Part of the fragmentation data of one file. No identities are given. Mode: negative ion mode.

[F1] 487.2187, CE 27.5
59.013 | 1.00;
181.123 | 0.17;
71.013 | 0.09;
69.033 | 0.07;
101.023 | 0.06;
73.028 | 0.06;
205.123 | 0.05;
163.112 | 0.05;
185.009 | 0.04;
113.023 | 0.04;
189.128 | 0.03;
61.987 | 0.03;
190.099 | 0.03;
85.028 | 0.03

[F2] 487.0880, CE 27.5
193.050 | 1.00;
135.044 | 0.82;
134.036 | 0.64;
179.034 | 0.50;
112.987 | 0.42;
219.029 | 0.35;
59.013 | 0.29;
293.030 | 0.25;
325.057 | 0.21;
161.024 | 0.20;
87.008 | 0.18;
96.959 | 0.17;
307.046 | 0.17;
233.045 | 0.13

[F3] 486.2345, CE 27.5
98.024 | 1.00;
59.013 | 0.97;
89.023 | 0.20;
71.012 | 0.18;
110.024 | 0.17;
101.023 | 0.14;
96.959 | 0.12;
119.034 | 0.11;
96.968 | 0.10;
113.023 | 0.09;
78.958 | 0.08;
179.055 | 0.07;
87.007 | 0.06;
85.028 | 0.05

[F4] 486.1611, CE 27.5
61.987 | 1.00;
262.117 | 0.04;
59.013 | 0.04;
263.119 | 0.03;
264.121 | 0.03;
218.126 | 0.03;
261.113 | 0.02;
217.122 | 0.02

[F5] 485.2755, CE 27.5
59.013 | 1.00

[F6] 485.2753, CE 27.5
59.012 | 1.00

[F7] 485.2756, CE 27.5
59.013 | 1.00

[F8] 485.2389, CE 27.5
59.012 | 1.00;
71.012 | 0.04;
96.959 | 0.04;
101.023 | 0.03;
73.028 | 0.02

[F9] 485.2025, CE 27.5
59.012 | 1.00;
113.023 | 0.43;
425.181 | 0.42;
71.012 | 0.32;
85.028 | 0.20;
395.171 | 0.16;
101.023 | 0.13;
89.023 | 0.11;
443.192 | 0.09;
96.959 | 0.08;
397.186 | 0.07;
161.045 | 0.06;
73.028 | 0.06;
95.013 | 0.05

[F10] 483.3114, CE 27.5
483.311 | 1.00;
453.301 | 0.09;
170.883 | 0.02;
59.013 | 0.02;
261.114 | 0.01;
401.118 | 0.01;
454.306 | 0.01;
96.959 | 0.01;
78.958 | 0.01;
217.124 | 0.01;
152.894 | 0.01;
407.295 | 0.01;
435.288 | 0.01

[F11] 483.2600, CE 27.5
59.012 | 1.00

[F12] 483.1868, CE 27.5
279.123 | 1.00;
235.133 | 0.59;
57.033 | 0.35;
96.959 | 0.22;
59.012 | 0.21;
73.028 | 0.15;
71.013 | 0.11;
483.188 | 0.11;
191.144 | 0.11;
96.968 | 0.10;
217.123 | 0.10;
261.113 | 0.09;
101.023 | 0.09;
280.127 | 0.08

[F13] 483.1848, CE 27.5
379.173 | 1.00;
59.013 | 0.94;
113.023 | 0.80;
71.012 | 0.75;
357.192 | 0.75;
397.178 | 0.71;
195.138 | 0.49;
85.028 | 0.44;
277.143 | 0.36;
253.130 | 0.27;
261.113 | 0.27;
267.122 | 0.26;
223.131 | 0.25;
235.131 | 0.22

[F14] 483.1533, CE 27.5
96.959 | 1.00;
96.968 | 0.25;
98.024 | 0.17;
78.958 | 0.13;
279.124 | 0.10;
235.134 | 0.06;
57.033 | 0.04;
59.012 | 0.04;
71.013 | 0.04;
101.023 | 0.02

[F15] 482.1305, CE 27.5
153.018 | 1.00;
109.028 | 0.71;
482.130 | 0.15;
96.959 | 0.12;
108.021 | 0.11;
152.010 | 0.10;
166.050 | 0.05;
59.012 | 0.04;
279.125 | 0.04;
71.013 | 0.03;
154.022 | 0.03;
315.071 | 0.03;
110.032 | 0.02;
216.110 | 0.02

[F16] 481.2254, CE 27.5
481.225 | 1.00;
213.149 | 0.45;
183.138 | 0.33;
195.138 | 0.15;
211.133 | 0.12;
269.084 | 0.09;
479.209 | 0.06;
181.122 | 0.04;
451.214 | 0.04;
267.069 | 0.04;
265.053 | 0.03;
214.152 | 0.03;
59.013 | 0.02;
421.204 | 0.02

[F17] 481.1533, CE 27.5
120.995 | 1.00;
96.959 | 0.09;
59.012 | 0.02

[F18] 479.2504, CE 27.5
59.013 | 1.00;
87.044 | 0.08;
96.959 | 0.04;
293.212 | 0.02;
311.225 | 0.02

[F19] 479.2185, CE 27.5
479.219 | 1.00;
92.049 | 0.85;
236.092 | 0.51;
136.039 | 0.25;
260.129 | 0.21;
192.102 | 0.10;
218.081 | 0.07;
159.117 | 0.06;
91.054 | 0.06;
131.037 | 0.06;
81.033 | 0.05;
188.144 | 0.04;
186.128 | 0.03;
138.091 | 0.03

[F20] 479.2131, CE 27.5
435.223 | 1.00;
59.012 | 0.62;
96.959 | 0.55;
393.212 | 0.40;
120.995 | 0.24;
71.012 | 0.23;
375.200 | 0.22;
231.159 | 0.19;
101.023 | 0.18;
85.028 | 0.11;
73.028 | 0.09;
436.226 | 0.09;
113.023 | 0.08;
79.956 | 0.06

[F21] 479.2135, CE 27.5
479.212 | 1.00;
225.113 | 0.52;
243.123 | 0.36;
59.012 | 0.32;
207.102 | 0.30;
99.007 | 0.19;
181.123 | 0.19;
317.030 | 0.17;
109.028 | 0.14;
199.133 | 0.14;
153.019 | 0.13;
151.003 | 0.11;
71.012 | 0.10;
163.112 | 0.09

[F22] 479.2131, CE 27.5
59.012 | 1.00;
91.002 | 0.90;
71.013 | 0.76;
89.023 | 0.75;
101.023 | 0.46;
75.007 | 0.34;
72.992 | 0.33;
479.206 | 0.28;
113.023 | 0.28;
85.028 | 0.26;
96.959 | 0.24;
73.028 | 0.22;
119.034 | 0.19;
221.118 | 0.18

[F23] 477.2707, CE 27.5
59.013 | 1.00;
417.250 | 0.32;
71.013 | 0.29;
96.959 | 0.23;
161.045 | 0.17;
101.023 | 0.15;
85.028 | 0.13;
113.023 | 0.11;
73.028 | 0.10;
89.023 | 0.10;
120.995 | 0.05;
78.958 | 0.04;
119.034 | 0.04;
87.008 | 0.04

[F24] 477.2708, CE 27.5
59.013 | 1.00;
71.013 | 0.32;
101.023 | 0.25;
89.023 | 0.20;
161.045 | 0.13;
113.023 | 0.13;
417.256 | 0.12;
179.055 | 0.11;
85.028 | 0.11;
119.034 | 0.09;
73.028 | 0.07;
96.959 | 0.06;
375.203 | 0.05;
143.034 | 0.04

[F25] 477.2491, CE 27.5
59.012 | 1.00;
477.249 | 0.46;
435.238 | 0.34;
417.228 | 0.33;
71.012 | 0.21;
73.028 | 0.16;
101.023 | 0.14;
89.023 | 0.07;
113.023 | 0.07;
85.028 | 0.06;
83.013 | 0.05;
436.242 | 0.04;
96.959 | 0.04;
418.232 | 0.04

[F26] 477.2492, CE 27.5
59.012 | 1.00;
435.238 | 0.27;
417.228 | 0.23;
71.013 | 0.18;
101.023 | 0.13;
73.028 | 0.12;
477.249 | 0.11;
89.023 | 0.07;
113.023 | 0.06;
85.028 | 0.05;
83.012 | 0.04;
436.241 | 0.03;
418.231 | 0.03;
96.959 | 0.02

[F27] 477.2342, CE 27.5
59.013 | 1.00;
477.234 | 0.14;
375.203 | 0.09;
417.211 | 0.09;
71.013 | 0.04;
101.023 | 0.03;
213.149 | 0.03;
357.192 | 0.02;
85.028 | 0.02

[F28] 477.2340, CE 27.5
59.012 | 1.00;
255.160 | 0.17;
195.138 | 0.16;
213.149 | 0.04;
71.012 | 0.04;
113.023 | 0.03;
101.023 | 0.02

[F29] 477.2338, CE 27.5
59.013 | 1.00;
213.149 | 0.86;
195.138 | 0.07;
183.138 | 0.06;
71.013 | 0.05;
214.153 | 0.05;
73.028 | 0.04;
96.959 | 0.03;
417.286 | 0.03;
101.023 | 0.02;
227.165 | 0.02

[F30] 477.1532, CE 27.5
279.124 | 1.00;
87.007 | 0.26;
59.013 | 0.10;
235.134 | 0.09;
280.127 | 0.08;
189.128 | 0.06;
71.012 | 0.06;
96.959 | 0.05;
211.170 | 0.04;
101.023 | 0.03;
217.123 | 0.03;
477.153 | 0.03;
73.028 | 0.03;
119.085 | 0.02

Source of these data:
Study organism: Taraxacum mongolicum
Acquired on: Q Exactive
Dataset: Reference metabolome of Taraxacum mongolicum, several tissues, redundant spectra removed
